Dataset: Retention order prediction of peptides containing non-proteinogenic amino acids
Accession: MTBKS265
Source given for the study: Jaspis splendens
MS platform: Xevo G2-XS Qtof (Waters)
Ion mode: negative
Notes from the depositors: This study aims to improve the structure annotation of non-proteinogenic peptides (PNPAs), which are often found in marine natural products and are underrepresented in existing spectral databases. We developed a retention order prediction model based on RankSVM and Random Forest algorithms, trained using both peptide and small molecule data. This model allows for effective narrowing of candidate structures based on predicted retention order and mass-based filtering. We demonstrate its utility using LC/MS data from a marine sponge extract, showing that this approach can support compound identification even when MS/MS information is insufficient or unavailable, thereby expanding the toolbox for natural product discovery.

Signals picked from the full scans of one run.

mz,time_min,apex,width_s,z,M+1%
197.808,0.19,6.9e2,1,-,-
197.807,0.36,9.3e2,1,-,-
91.003,0.56,6.7e2,2,-,-
197.809,0.58,6.7e2,2,-,-
472.932,0.69,6.9e2,1,-,-
474.921,0.69,6.9e2,1,-,-
1072.828,0.69,7.4e2,2,-,-
729.880,0.70,1.4e3,3,-,-
731.878,0.70,1.0e3,1,-,-
376.909,0.70,6.6e2,0,-,-
263.933,0.70,8.6e2,3,-,-
504.936,0.70,7.4e2,1,-,-
614.904,0.70,3.6e3,3,-,-
159.981,0.70,2.3e3,5,-,-
587.911,0.70,1.1e3,1,-,-
474.926,0.70,7.4e2,2,1,51
1073.842,0.71,8.7e2,1,1,80
501.924,0.71,8.1e3,3,-,-
615.905,0.71,3.3e3,3,-,-
844.863,0.71,1.3e3,2,1,65
960.834,0.71,1.0e3,1,1,71
586.909,0.71,9.8e2,3,-,-
376.916,0.71,8.3e2,1,-,-
500.922,0.71,1.3e4,3,-,-
275.959,0.71,3.2e3,3,-,-
732.884,0.71,1.1e3,2,-,-
386.941,0.71,1.6e4,3,-,-
730.882,0.71,2.3e3,3,-,-
264.929,0.71,2.2e3,3,-,-
959.843,0.71,9.9e2,2,1,83
502.922,0.71,9.5e3,3,1,47
387.942,0.71,7.1e3,3,-,-
114.989,0.71,4.5e3,5,-,-
616.903,0.71,3.6e3,3,1,54
262.931,0.71,3.0e3,4,-,-
728.885,0.71,1.7e3,3,-,-
729.887,0.71,1.6e3,1,-,-
276.958,0.71,1.5e3,1,-,-
472.923,0.71,9.4e2,3,-,-
272.960,0.72,4.8e4,4,1,30
